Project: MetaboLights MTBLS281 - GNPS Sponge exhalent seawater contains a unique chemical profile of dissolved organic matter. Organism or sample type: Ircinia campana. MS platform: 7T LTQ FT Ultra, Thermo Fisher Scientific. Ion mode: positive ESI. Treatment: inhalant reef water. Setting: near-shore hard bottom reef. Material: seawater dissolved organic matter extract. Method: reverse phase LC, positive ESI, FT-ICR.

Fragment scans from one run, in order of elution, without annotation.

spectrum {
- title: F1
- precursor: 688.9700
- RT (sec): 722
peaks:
332.2943,3 388.2273,4 425.1351,5 463.3980,4
473.6914,4 479.1397,6 512.1776,4 515.4161,3
523.3698,9 547.1604,4 560.3157,4 561.0564,3
588.2608,5 589.1709,4 595.5875,3 600.6447,6
606.3821,8 617.2529,6 626.1519,13 628.3594,3
629.3301,4 634.2046,4 635.0476,9 644.1503,28
645.2748,18 651.6373,6 652.2089,21 653.2018,26
656.0367,4 665.5187,3 667.3173,3 670.1098,91
671.1921,100 672.6698,3 679.4942,6 680.1414,9
}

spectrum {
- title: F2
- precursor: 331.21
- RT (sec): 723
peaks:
175.0726,2 190.0658,2 203.0365,2 215.1349,4
223.1537,2 225.0975,3 229.1292,5 230.1530,2
239.0920,4 241.1414,3 249.2884,2 251.1744,3
253.2490,4 257.2357,5 261.2301,5 267.0517,3
268.1184,3 269.1355,7 271.0649,9 272.1672,2
273.1328,8 284.8365,7 286.1793,8 287.0606,14
287.7753,4 289.1042,5 290.1595,2 295.1635,16
299.0372,4 303.0822,11 310.1573,2 313.0513,100
314.0840,17
}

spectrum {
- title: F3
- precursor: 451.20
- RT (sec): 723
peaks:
177.1082,2 220.9439,2 243.0089,3 253.1770,2
317.0988,2 323.2106,4 350.1684,3 369.0993,3
370.7827,2 371.4064,3 386.2813,2 387.1426,7
388.2421,2 389.1927,8 391.0437,4 397.0948,4
398.0821,2 404.3866,2 405.0653,15 406.0778,9
407.1125,8 414.2374,5 415.0490,16 416.0916,4
419.2958,8 423.0917,2 432.1773,22 433.1191,100
434.0993,18 442.0625,4
}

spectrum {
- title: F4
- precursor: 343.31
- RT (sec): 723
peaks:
197.1822,5 211.0815,2 225.1630,3 237.0750,2
256.0333,4 269.2146,2 271.0776,3 279.2250,3
281.2144,15 283.0544,5 287.3115,2 295.1162,2
296.9780,16 298.1959,11 299.1057,11 300.1401,2
301.0327,4 307.0661,9 308.2430,3 313.1463,3
315.1920,6 316.0375,4 325.1213,100 326.0408,24
}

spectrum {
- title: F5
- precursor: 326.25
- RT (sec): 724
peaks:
225.9934,2 230.1446,4 233.1368,2 237.8516,3
240.1465,2 246.0451,3 252.3147,4 255.1626,2
263.0892,10 266.1033,4 267.1653,5 268.9849,3
269.9250,12 271.2425,3 271.9099,2 279.9659,9
280.9893,19 282.0483,16 282.9784,3 284.1817,3
284.9942,3 290.2088,15 291.1358,10 293.9992,10
298.1052,4 304.3622,3 308.0501,100 309.0692,77
309.9579,4 311.3443,3
}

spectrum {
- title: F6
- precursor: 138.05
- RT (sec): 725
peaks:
82.0918,7 84.0321,4 93.9480,14 95.8687,100
96.9300,24 109.0263,5 109.9676,34 120.0275,65
121.1237,2
}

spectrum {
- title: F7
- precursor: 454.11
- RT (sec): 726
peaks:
160.0205,2 248.0893,3 266.2001,16 308.1133,26
315.1740,3 326.1559,100 363.2278,2 372.2090,4
382.1306,2 391.2387,7 392.0536,3 393.0101,3
394.0835,7 395.0857,3 406.9807,5 408.0566,9
408.9339,9 410.2914,5 411.2753,2 417.1200,9
418.0545,16 419.0546,14 424.0465,2 426.0279,2
427.2420,2 435.1202,42 436.0611,67 437.0916,23
}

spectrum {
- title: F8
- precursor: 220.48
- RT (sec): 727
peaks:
124.0193,3 126.0376,4 134.8926,5 142.9633,2
146.9280,4 149.0842,4 149.8111,3 151.0103,4
155.9332,3 157.0397,3 160.1080,2 161.1581,11
162.0486,4 163.2089,3 164.0183,6 164.9688,8
174.0014,9 175.0818,21 176.0435,8 176.9870,16
178.0009,23 178.9995,12 180.1024,4 188.0850,3
189.0958,9 192.1297,22 193.0766,19 202.0253,100
202.9185,60 204.1680,4 205.0319,5 206.1086,3
}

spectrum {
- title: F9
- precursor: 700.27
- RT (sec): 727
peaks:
199.0862,3 266.2513,3 355.2484,5 386.0833,3
425.0134,2 495.2179,4 503.2080,5 509.9649,3
528.2394,3 581.2646,2 603.5230,3 609.8026,3
612.1336,3 620.1403,6 626.3138,3 631.0675,4
636.2621,6 637.9840,4 639.6462,2 641.5449,7
643.3929,4 646.6895,7 647.2617,5 653.2339,3
656.2128,20 657.1228,5 664.1948,22 665.2084,12
669.0386,8 670.1237,3 672.2460,3 676.8254,10
681.1257,6 682.1571,100 683.0127,13 690.7839,7
}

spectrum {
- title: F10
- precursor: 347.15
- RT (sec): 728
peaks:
165.0419,3 213.1483,3 216.9986,2 231.0371,3
243.0025,2 249.1532,3 261.2516,3 263.0160,2
265.0825,3 267.0325,3 269.2236,2 273.2133,5
275.1759,2 283.2067,6 285.1154,5 287.1812,6
301.0780,19 302.2065,4 303.1605,5 304.1550,2
305.1505,3 310.2794,2 311.2019,11 315.0612,4
319.3516,5 328.2783,7 329.0576,100 330.0720,6
}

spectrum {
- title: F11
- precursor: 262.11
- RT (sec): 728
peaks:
122.0330,2 162.2017,3 165.9407,2 175.1618,3
178.1220,3 187.1675,2 188.0564,6 189.0867,2
190.0155,13 192.0491,3 199.1721,2 201.1255,3
202.0490,9 203.0639,5 204.1105,3 206.1227,12
216.0875,18 217.1313,6 218.1008,10 219.1726,17
220.1739,26 230.1716,9 232.1244,2 234.0791,5
240.8340,4 243.0686,18 244.0815,100 245.0460,36
246.2593,4
}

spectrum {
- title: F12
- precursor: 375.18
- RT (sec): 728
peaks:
157.0056,3 222.9619,3 261.0018,2 271.3012,2
280.2224,2 283.0329,3 285.3343,3 293.1934,4
295.1030,2 297.0558,4 311.1028,9 312.3052,3
313.2615,5 315.2328,4 328.0893,4 329.0537,9
330.1730,4 331.1302,8 332.2057,2 339.2167,14
342.9873,4 347.1358,7 356.1090,17 357.0501,100
358.1055,21 366.4094,4
}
